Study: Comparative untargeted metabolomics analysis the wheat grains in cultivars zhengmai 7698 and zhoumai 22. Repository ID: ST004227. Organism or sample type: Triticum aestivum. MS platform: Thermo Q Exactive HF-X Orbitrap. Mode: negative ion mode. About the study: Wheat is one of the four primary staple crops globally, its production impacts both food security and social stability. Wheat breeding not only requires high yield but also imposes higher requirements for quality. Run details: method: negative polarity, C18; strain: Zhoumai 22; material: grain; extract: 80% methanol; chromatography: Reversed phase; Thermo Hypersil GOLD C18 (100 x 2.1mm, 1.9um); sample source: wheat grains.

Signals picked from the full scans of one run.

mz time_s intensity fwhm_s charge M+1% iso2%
194.0426 1 1.4e6 1 - - -
204.9665 31 9.8e6 1 - - -
159.0657 31 8.9e6 1 - - -
119.0340 31 8.1e6 1 - - -
218.9823 31 8.0e6 1 - - -
173.0815 31 7.7e6 1 - - -
145.0499 31 7.1e6 1 - - -
115.0391 31 6.7e6 1 - - -
145.0863 31 6.6e6 1 - - -
131.0341 31 6.3e6 1 - - -
187.0973 31 6.2e6 1 - - -
129.0548 31 5.7e6 1 - - -
207.0872 31 5.2e6 1 - - -
181.0713 31 5.0e6 1 - - -
159.1020 31 4.5e6 1 - - -
185.0816 31 4.3e6 1 - - -
149.0448 31 4.1e6 1 - - -
143.0706 31 4.1e6 1 - - -
135.0290 31 3.9e6 1 - - -
193.0715 31 3.8e6 1 - - -
127.0392 31 3.8e6 1 - - -
215.0924 31 3.7e6 1 - - -
151.0605 31 3.7e6 1 - - -
201.0766 31 3.7e6 1 - - -
171.0658 31 3.6e6 1 - - -
137.0599 31 3.5e6 1 - - -
201.1130 31 3.4e6 1 - - -
205.0716 31 3.4e6 1 - - -
125.0599 31 3.3e6 1 - - -
143.0342 31 3.3e6 2 - - -
181.0502 31 3.1e6 2 - - -
157.0500 31 3.1e6 1 - - -
111.0441 31 3.1e6 1 - - -
199.0973 31 3.0e6 1 - - -
157.0111 31 2.9e6 1 - - -
157.0864 31 2.9e6 1 - - -
155.0707 31 2.8e6 1 - - -
179.0556 31 2.8e6 1 - - -
187.0609 31 2.8e6 1 - - -
141.0549 31 2.7e6 1 - - -
142.9954 31 2.7e6 1 - - -
139.0392 31 2.6e6 1 - - -
139.0756 31 2.6e6 1 - - -
188.9488 31 2.5e6 1 - - -
159.0292 31 2.5e6 2 - - -
171.1022 31 2.5e6 1 - - -
153.0550 31 2.4e6 1 - - -
191.0558 31 2.3e6 1 - - -
169.0864 31 2.3e6 1 - - -
171.0267 31 2.3e6 1 - - -
167.0708 31 2.3e6 1 - - -
151.0757 31 2.3e6 1 - - -
213.1131 31 2.3e6 1 - - -
127.0755 31 2.1e6 1 - - -
113.0598 31 2.1e6 1 - - -
197.0816 31 2.0e6 1 - - -
215.1288 31 2.0e6 1 - - -
227.0925 31 1.9e6 1 - - -
183.1022 31 1.9e6 1 - - -
211.0974 31 1.9e6 1 - - -
121.0649 31 1.9e6 1 - - -
155.0343 31 1.8e6 1 - - -
241.1084 31 1.8e6 1 - - -
183.0659 31 1.8e6 1 - - -
165.0551 31 1.8e6 1 - - -
181.0865 31 1.8e6 1 - - -
149.0601 31 1.7e6 1 - - -
227.1290 31 1.6e6 1 - - -
173.0452 31 1.6e6 1 - - -
165.0399 31 1.6e6 1 - - -
225.1131 31 1.6e6 1 - - -
167.0343 31 1.6e6 7 - - -
173.1179 31 1.6e6 1 - - -
123.0806 31 1.6e6 1 - - -
209.0664 31 1.6e6 2 - - -
177.0399 31 1.5e6 1 - - -
153.0914 31 1.5e6 1 - - -
179.0709 31 1.5e6 1 - - -
221.0666 31 1.4e6 1 - - -
169.0501 31 1.4e6 1 - - -
213.0769 31 1.4e6 1 - - -
139.0028 31 1.4e6 9 - - -
195.1023 31 1.3e6 1 - - -
110.9747 31 7.1e6 3 - - -
125.0234 31 4.9e6 8 - - -
141.0184 31 4.6e6 7 - - -
151.0393 31 4.3e6 6 - - -
113.0234 31 3.7e6 2 - - -
123.0442 31 3.3e6 1 - - -
129.0183 31 2.7e6 31 - - -
109.0284 31 1.9e6 4 - - -
111.0077 31 1.4e6 18 - - -
103.9191 31 1.3e6 2 - - -
161.9475 31 1.3e6 2 - - -
136.8619 31 6.5e6 14 - - -
146.9967 31 2.5e6 3 - - -
248.9606 32 2.1e6 3 - - -
322.8875 32 1.4e6 3 - - -
115.9196 32 5.7e6 2 - - -
178.9484 32 4.1e6 3 - - -
132.9809 32 3.3e6 3 - - -
166.9236 32 3.2e6 3 - - -
152.9777 32 3.1e6 3 - - -
117.9276 32 2.4e6 4 - - -
150.9820 32 2.2e6 3 - - -
134.0463 32 1.6e6 11 - - -
308.9071 32 1.6e6 2 - - -
173.9256 32 1.3e6 3 1 22 -
310.9314 32 8.3e6 3 1 6 -
372.9016 32 7.5e6 2 1 7 -
440.8891 32 4.1e6 2 1 10 -
206.9723 32 3.7e6 32 1 5 -
434.8721 32 3.6e6 2 - - -
288.9368 32 3.5e6 3 1 18 12
378.9186 32 3.5e6 2 - - -
256.9551 32 2.4e6 6 - - -
294.8854 32 2.2e6 2 - - -
502.8598 32 2.0e6 2 - - -
228.9598 32 1.8e6 3 - - -
508.8767 32 1.5e6 3 - - -
570.8473 32 1.4e6 3 - - -
192.9930 32 1.4e6 3 - - -
230.9557 32 1.4e6 6 - - -
232.9147 32 1.3e6 3 - - -
118.9652 32 1.3e6 3 - - -
221.9466 34 2.9e6 4 - - -
122.0237 34 1.6e6 23 - - -
137.0234 34 6.2e6 9 - - -
198.9359 39 5.7e6 34 - - -
141.0184 39 2.4e6 18 - - -
123.0077 40 1.7e6 44 - - -
134.8644 44 9.8e6 6 - - -
132.8669 44 9.2e6 6 - - -
134.8644 48 9.6e6 2 - - -
134.8644 50 9.4e6 5 - - -
132.8669 52 8.7e6 5 - - -
134.8644 56 9.1e6 3 - - -
137.0234 56 4.4e6 9 - - -
134.8644 57 8.7e6 2 - - -
141.0184 59 1.6e6 8 - - -
134.8644 61 9.3e6 4 - - -
132.8669 61 8.7e6 4 - - -
207.9308 61 7.2e6 3 - - -
115.9196 61 3.5e6 1 - - -
162.8383 61 2.7e6 32 - - -
117.9276 61 2.6e6 1 1 7 -
215.8682 61 1.6e6 1 - - -
225.8971 61 1.5e6 2 - - -
239.9029 61 1.5e6 5 - - -
219.8452 61 1.4e6 1 - - -
285.9087 61 1.4e6 3 1 7 -
162.8382 65 9.7e6 2 - - -
164.8353 65 3.0e6 2 - - -
114.9874 65 2.9e6 2 - - -
163.8394 65 2.7e6 3 - - -
165.8364 65 2.7e6 2 - - -
170.8700 65 2.4e6 2 - - -
126.8799 65 2.0e6 2 - - -
294.9537 65 2.0e6 3 - - -
170.8325 65 2.0e6 3 - - -
219.8451 65 1.7e6 2 - - -
215.8681 65 1.7e6 3 - - -
255.8221 65 1.6e6 2 - - -
257.8192 65 1.6e6 2 - - -
172.8671 65 1.5e6 2 - - -
265.8510 65 1.3e6 2 - - -
408.9337 66 1.6e6 7 1 35 34
120.9537 67 1.8e6 7 1 17 40
164.9340 67 1.3e6 7 - - -
340.9462 67 8.0e6 6 - - -
275.9059 67 2.7e6 7 1 14 14
272.9454 67 2.4e6 3 - - -
294.9459 67 2.0e6 6 - - -
114.9874 68 8.1e6 6 - - -
540.9142 68 2.1e6 4 - - -
266.9246 68 1.5e6 5 - - -
270.9797 68 1.5e6 6 - - -
376.9098 69 2.9e6 5 - - -
588.9037 69 2.3e6 3 1 52 44
586.9060 69 2.3e6 3 - - -
614.9001 69 2.2e6 3 1 61 83
426.9186 69 1.6e6 4 - - -
278.9149 69 1.5e6 5 - - -
541.9151 69 1.4e6 4 - - -
203.0043 69 1.4e6 7 - - -
244.9638 69 9.8e6 6 1 25 59
306.9092 69 9.6e6 6 - - -
421.8878 69 8.6e6 4 - - -
516.8971 69 7.1e6 3 1 47 50
193.9261 69 7.0e6 7 1 7 -
472.9245 69 6.3e6 4 - - -
276.9537 69 5.6e6 5 - - -
420.8895 69 5.4e6 4 - - -
308.9057 69 5.4e6 6 - - -
422.8871 69 5.3e6 4 - - -
474.9220 69 5.0e6 4 1 40 29
454.9269 69 4.9e6 5 1 47 43
473.9257 69 3.7e6 4 - - -
309.9042 69 3.2e6 5 - - -
423.8852 69 3.0e6 4 1 40 15
